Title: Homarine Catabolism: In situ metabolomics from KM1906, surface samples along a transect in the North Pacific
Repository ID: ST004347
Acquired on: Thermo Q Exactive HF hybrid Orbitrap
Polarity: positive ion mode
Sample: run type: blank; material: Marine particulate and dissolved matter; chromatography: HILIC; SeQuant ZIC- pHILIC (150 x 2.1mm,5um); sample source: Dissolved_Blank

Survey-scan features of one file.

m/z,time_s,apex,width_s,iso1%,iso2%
227.309,233,3.0e4,28,-,-
193.134,233,2.5e4,46,-,-
98.037,233,1.8e4,6,-,-
475.299,233,1.7e4,7,-,-
359.054,233,1.7e4,7,-,-
119.061,234,1.0e5,29,-,-
118.123,234,8.7e4,39,-,-
294.952,234,7.7e4,134,-,-
396.917,234,3.1e4,35,-,-
120.045,234,2.1e4,27,-,-
123.967,234,2.0e4,29,-,-
156.102,234,1.9e4,6,-,-
322.910,234,1.9e4,18,-,-
70.029,234,1.7e4,10,-,-
207.077,234,1.6e4,5,-,-
124.399,235,3.1e4,8,-,-
153.091,235,2.1e4,20,-,-
245.056,235,2.0e4,20,-,-
153.077,236,2.4e4,8,-,-
198.128,236,2.3e4,18,-,-
259.072,236,1.8e4,4,-,-
105.034,236,1.6e4,4,-,-
281.092,237,2.4e4,10,-,-
186.186,237,2.3e4,99,-,-
273.254,237,2.3e4,6,-,-
155.118,237,2.2e4,27,-,-
202.032,237,2.2e4,15,-,-
354.994,237,1.9e4,11,-,-
196.097,237,1.8e4,8,-,-
374.020,238,6.4e4,34,-,-
474.894,238,3.8e4,21,-,-
401.888,238,2.6e4,8,-,-
193.095,238,2.1e4,9,-,-
168.946,238,2.0e4,13,-,-
552.872,238,1.8e4,18,-,-
152.082,238,1.7e4,5,-,-
109.102,239,2.6e4,46,-,-
91.051,239,1.9e4,17,-,-
132.121,239,1.8e4,13,-,-
438.379,239,1.8e4,10,-,-
158.097,239,1.7e4,7,-,-
158.137,240,3.5e4,26,-,-
360.181,240,2.0e4,5,-,-
358.234,240,2.0e4,6,-,-
400.888,241,6.9e4,126,-,-
163.058,241,6.0e4,26,-,-
79.042,241,3.0e4,35,-,-
339.088,241,2.7e4,20,-,-
350.327,241,2.1e4,9,-,-
521.359,241,2.1e4,27,-,-
399.891,241,2.0e4,12,-,-
198.066,241,1.9e4,8,-,-
183.169,242,2.7e4,120,-,-
394.353,242,2.6e4,12,-,-
125.037,243,1.2e5,35,-,-
383.114,243,2.3e4,6,-,-
112.087,243,2.2e4,16,-,-
160.023,243,1.9e4,7,-,-
355.935,243,1.6e4,17,-,-
141.114,244,7.6e4,6,-,-
708.512,244,3.8e4,83,-,-
151.050,244,3.8e4,26,-,-
146.081,244,3.7e4,21,-,-
129.102,244,3.2e4,21,-,-
160.076,244,2.7e4,33,-,-
332.186,244,2.4e4,53,-,-
533.281,244,2.3e4,9,-,-
211.087,244,1.8e4,5,-,-
340.268,244,7.2e4,101,-,-
338.057,244,3.9e4,14,-,-
123.681,244,3.3e4,22,-,-
242.056,244,2.5e4,68,-,-
322.911,244,2.3e4,12,-,-
187.062,245,4.0e4,50,-,-
680.481,245,3.1e4,43,-,-
108.045,245,3.0e4,28,-,-
195.123,245,2.5e4,23,-,-
167.107,245,2.0e4,30,-,-
101.060,245,2.0e4,10,-,-
128.071,245,1.7e4,12,-,-
191.045,246,7.7e4,46,-,-
369.135,246,7.6e4,49,-,-
96.056,246,6.0e4,7,-,-
111.067,246,4.8e4,15,-,-
84.057,246,3.6e4,17,-,-
137.057,246,3.4e4,11,-,-
144.081,246,3.1e4,23,-,-
288.113,246,2.6e4,26,-,-
382.130,246,2.3e4,8,-,-
228.076,246,2.2e4,27,-,-
165.139,246,1.8e4,51,-,-
156.102,246,1.6e4,8,-,-
113.060,246,1.6e4,8,-,-
120.056,247,5.5e4,13,-,-
123.056,247,4.4e4,14,-,-
69.045,247,4.3e4,16,-,-
113.071,247,2.8e4,23,-,-
84.081,247,2.8e4,22,-,-
178.123,247,2.6e4,32,-,-
243.055,247,2.5e4,34,-,-
126.066,247,2.3e4,17,-,-
105.070,247,2.2e4,7,-,-
243.207,247,2.0e4,9,-,-
208.935,247,2.0e4,5,-,-
356.280,247,1.9e4,7,-,-
147.081,247,1.7e4,13,-,-
133.064,247,1.6e4,10,-,-
212.074,248,7.3e4,31,-,-
126.128,248,2.8e4,28,-,-
219.048,248,2.5e4,61,-,-
178.061,248,2.4e4,9,-,-
112.113,248,1.7e4,11,-,-
97.077,249,1.1e5,248,-,-
436.343,249,5.1e4,157,-,-
183.149,249,3.5e4,29,-,-
180.102,249,3.3e4,50,-,-
227.305,249,3.0e4,25,-,-
128.144,249,2.8e4,22,-,-
73.040,249,2.4e4,6,-,-
314.147,249,2.2e4,20,-,-
188.046,249,2.2e4,8,-,-
213.077,249,2.0e4,18,-,-
192.066,249,1.8e4,9,-,-
136.062,249,1.6e4,8,-,-
399.110,250,2.8e4,34,-,-
97.051,250,2.7e4,7,-,-
197.071,250,2.2e4,13,-,-
158.081,250,1.7e4,12,-,-
155.107,250,1.7e4,16,-,-
166.050,251,1.3e5,47,-,-
226.054,251,2.8e4,37,-,-
126.075,251,2.4e4,43,-,-
179.045,251,2.2e4,28,-,-
132.121,251,1.6e4,18,-,-
115.087,252,2.6e4,11,-,-
251.223,252,2.3e4,8,-,-
175.054,252,2.0e4,8,-,-
166.975,252,1.6e4,9,-,-
204.077,253,2.2e4,22,-,-
199.054,253,2.2e4,13,-,-
142.004,253,2.1e4,37,-,-
195.077,253,1.9e4,27,-,-
399.394,253,1.8e4,13,-,-
218.212,253,1.7e4,5,-,-
141.066,254,5.0e4,23,-,-
135.067,254,3.1e4,53,-,-
182.027,254,2.3e4,6,-,-
289.249,254,2.0e4,4,-,-
65.027,254,1.6e4,23,-,-
141.114,255,8.6e4,19,-,-
119.061,255,7.7e4,13,-,-
216.096,255,4.1e4,17,-,-
88.051,255,2.7e4,31,-,-
160.133,255,2.1e4,55,-,-
142.098,255,2.0e4,11,-,-
242.056,255,2.2e4,5,-,-
179.034,255,2.2e4,9,-,-
242.045,255,2.1e4,7,-,-
157.170,255,2.1e4,53,-,-
73.066,255,2.1e4,28,-,-
709.516,255,2.0e4,14,-,-
355.934,255,1.8e4,15,-,-
227.301,256,2.2e4,5,-,-
283.072,256,2.1e4,6,-,-
382.131,256,2.0e4,17,-,-
127.075,256,1.6e4,5,-,-
91.030,257,6.9e4,275,-,-
113.035,257,6.0e4,25,-,-
68.050,257,2.6e4,15,-,-
94.029,257,2.5e4,29,-,-
208.181,257,2.3e4,29,-,-
259.072,257,2.2e4,32,-,-
304.248,257,2.1e4,15,-,-
136.076,257,1.6e4,14,-,-
124.112,258,3.4e4,10,-,-
195.092,258,2.6e4,8,-,-
161.032,258,2.3e4,23,-,-
234.918,258,2.3e4,41,-,-
233.056,258,2.1e4,23,-,-
167.053,258,1.9e4,9,-,-
338.057,258,1.9e4,10,-,-
101.108,259,3.1e4,22,-,-
104.037,259,1.8e4,6,-,-
150.066,260,6.1e4,34,-,-
289.249,260,2.4e4,20,-,-
191.164,260,2.4e4,48,-,-
478.866,260,2.0e4,56,-,-
117.139,260,2.0e4,51,-,-
241.004,260,1.8e4,6,-,-
143.082,260,1.7e4,12,-,-
191.082,260,1.6e4,8,-,-
218.073,261,2.0e4,49,-,-
172.097,261,1.8e4,10,-,-
60.058,261,1.8e4,34,-,-
318.301,261,1.7e4,25,-,-
81.045,262,1.1e5,266,-,-
405.135,262,5.4e4,25,-,-
183.998,262,2.6e4,29,-,-
394.353,262,2.1e4,11,-,-
112.087,262,1.9e4,9,-,-
